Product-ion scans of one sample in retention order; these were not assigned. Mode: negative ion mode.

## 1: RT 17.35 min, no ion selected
742.3000  577
774.6000  579
782.1000  578
842.6000  708
872.9000  999
879.9000  579
886.4000  577
892.8000  578
894.3000  952
899.2000  577

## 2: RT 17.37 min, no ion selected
711.0000  794
736.6000  789
740.4000  791
753.3000  999
763.4000  791
770.0000  798
782.8000  789
832.8000  789
835.4000  789
865.0000  790

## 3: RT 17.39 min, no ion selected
743.2000  628
753.1000  733
804.0000  619
814.4000  619
825.5000  636
827.3000  621
833.6000  619
840.1000  621
871.7000  999
873.6000  619

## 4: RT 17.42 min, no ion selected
700.3000  565
701.3000  571
729.9000  565
753.0000  567
795.6000  567
799.4000  566
844.7000  999
873.5000  825
891.8000  566
917.8000  566

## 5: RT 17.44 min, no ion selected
708.7000  931
775.2000  931
804.8000  934
814.0000  931
873.3000  932
876.9000  933
892.4000  935
899.0000  931
902.8000  935
907.4000  999

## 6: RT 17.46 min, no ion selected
710.2000  999
730.8000  859
743.7000  862
759.2000  854
772.2000  852
789.9000  852
841.5000  859
855.5000  852
871.0000  855
907.0000  859

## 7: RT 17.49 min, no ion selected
708.5000  996
712.3000  982
784.3000  983
810.0000  999
811.1000  983
847.0000  984
862.5000  987
873.0000  984
899.7000  983
906.2000  989

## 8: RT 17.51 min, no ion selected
713.9000  790
772.0000  791
788.5000  999
812.0000  786
825.0000  788
831.3000  792
837.7000  790
841.6000  787
867.4000  787
904.5000  787

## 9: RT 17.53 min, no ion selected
718.0000  896
731.0000  896
760.5000  896
773.0000  999
826.2000  896
846.8000  897
862.4000  898
872.8000  896
902.4000  902
915.4000  896

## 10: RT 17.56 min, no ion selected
746.5000  967
772.4000  972
791.5000  966
811.1000  969
821.2000  971
844.3000  966
850.7000  972
857.2000  969
877.8000  966
884.2000  999

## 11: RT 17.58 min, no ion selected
717.5000  999
776.6000  990
809.9000  986
843.4000  986
849.9000  989
866.5000  986
873.0000  988
895.0000  993
901.4000  988
905.5000  988

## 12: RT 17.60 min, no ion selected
713.0000  991
748.9000  991
761.7000  990
772.2000  991
797.9000  989
820.9000  989
867.1000  993
880.0000  999
909.7000  989
916.2000  991

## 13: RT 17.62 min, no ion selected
704.7000  993
717.5000  999
724.0000  988
730.4000  995
766.5000  989
797.3000  990
829.6000  992
835.8000  992
848.7000  993
865.3000  993

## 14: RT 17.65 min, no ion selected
718.9000  993
725.4000  999
731.9000  995
788.7000  995
791.2000  993
814.7000  998
833.7000  998
840.3000  997
857.2000  997
900.6000  993

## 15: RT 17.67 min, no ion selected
701.2000  613
720.3000  612
751.0000  614
764.0000  618
786.0000  615
789.9000  614
806.6000  613
882.5000  613
886.1000  999
917.5000  615

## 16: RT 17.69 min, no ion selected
716.5000  999
719.5000  756
758.3000  755
787.6000  754
836.6000  754
837.8000  758
862.4000  755
863.7000  754
876.7000  754
889.5000  757

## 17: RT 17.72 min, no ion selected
720.0000  759
723.9000  760
743.1000  761
773.9000  863
779.3000  764
788.1000  999
789.5000  759
835.8000  759
902.9000  786
911.6000  759

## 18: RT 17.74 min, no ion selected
705.2000  970
708.3000  999
711.7000  970
751.4000  969
764.3000  968
800.4000  970
804.4000  970
846.6000  970
882.7000  971
913.4000  970

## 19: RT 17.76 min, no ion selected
749.5000  992
756.0000  995
785.6000  993
802.5000  995
808.6000  999
815.1000  993
867.8000  993
888.3000  995
897.3000  993
907.7000  996

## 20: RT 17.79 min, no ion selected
757.7000  770
768.8000  838
793.6000  771
806.6000  770
817.0000  769
863.3000  771
873.4000  999
888.9000  769
892.7000  772
912.0000  775

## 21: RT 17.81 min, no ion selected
709.7000  581
717.3000  585
743.0000  583
755.8000  586
761.1000  999
789.2000  582
822.5000  583
848.2000  587
874.0000  586
918.7000  591

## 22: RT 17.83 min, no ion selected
715.1000  999
731.9000  995
744.8000  994
757.7000  993
836.1000  995
846.6000  996
865.8000  993
872.2000  995
876.1000  993
919.5000  995

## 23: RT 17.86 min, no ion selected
702.8000  583
753.6000  999
769.5000  584
792.6000  594
801.6000  584
831.1000  585
867.3000  584
872.3000  619
898.0000  583
907.2000  584

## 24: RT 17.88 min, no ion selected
741.8000  693
763.8000  693
767.6000  693
776.7000  692
786.8000  691
822.9000  694
829.3000  693
872.9000  692
898.6000  692
901.2000  999

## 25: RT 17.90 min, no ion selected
732.1000  886
748.8000  892
752.6000  891
778.3000  888
786.2000  999
867.0000  889
870.9000  891
873.5000  893
896.7000  891
910.6000  914

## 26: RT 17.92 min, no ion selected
714.6000  802
720.8000  799
733.7000  812
740.2000  799
803.4000  800
858.6000  799
888.2000  802
892.0000  800
900.8000  999
904.7000  799

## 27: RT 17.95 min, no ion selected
702.2000  758
755.0000  750
771.7000  751
788.4000  994
807.7000  753
818.1000  751
847.6000  752
866.9000  757
867.9000  751
902.7000  999

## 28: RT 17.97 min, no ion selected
714.5000  999
764.3000  700
773.6000  703
803.1000  700
815.9000  701
840.8000  701
845.5000  700
851.9000  702
866.0000  702
887.9000  704

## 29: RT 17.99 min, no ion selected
729.1000  579
742.0000  581
778.0000  625
786.4000  906
788.5000  821
814.2000  999
847.5000  579
880.6000  577
901.9000  750
919.3000  579

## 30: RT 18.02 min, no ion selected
720.1000  988
772.9000  988
819.5000  994
822.0000  989
832.4000  989
845.1000  990
851.5000  999
858.1000  990
865.6000  988
878.7000  989

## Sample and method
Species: Homo sapiens
Preparation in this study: Folch lipid extraction of cell pellets with EquiSPLASH and ceramide internal standards; LC-MS/MS on Agilent 6490 QQQ with precursor and neutral loss scans (MS+, MS-, NL87, NL141, P184, P241-P369, P264).
Method: NL87 scan
Material: mammary epithelial stem-like cells
Strain: hMEC FL2
Dataset: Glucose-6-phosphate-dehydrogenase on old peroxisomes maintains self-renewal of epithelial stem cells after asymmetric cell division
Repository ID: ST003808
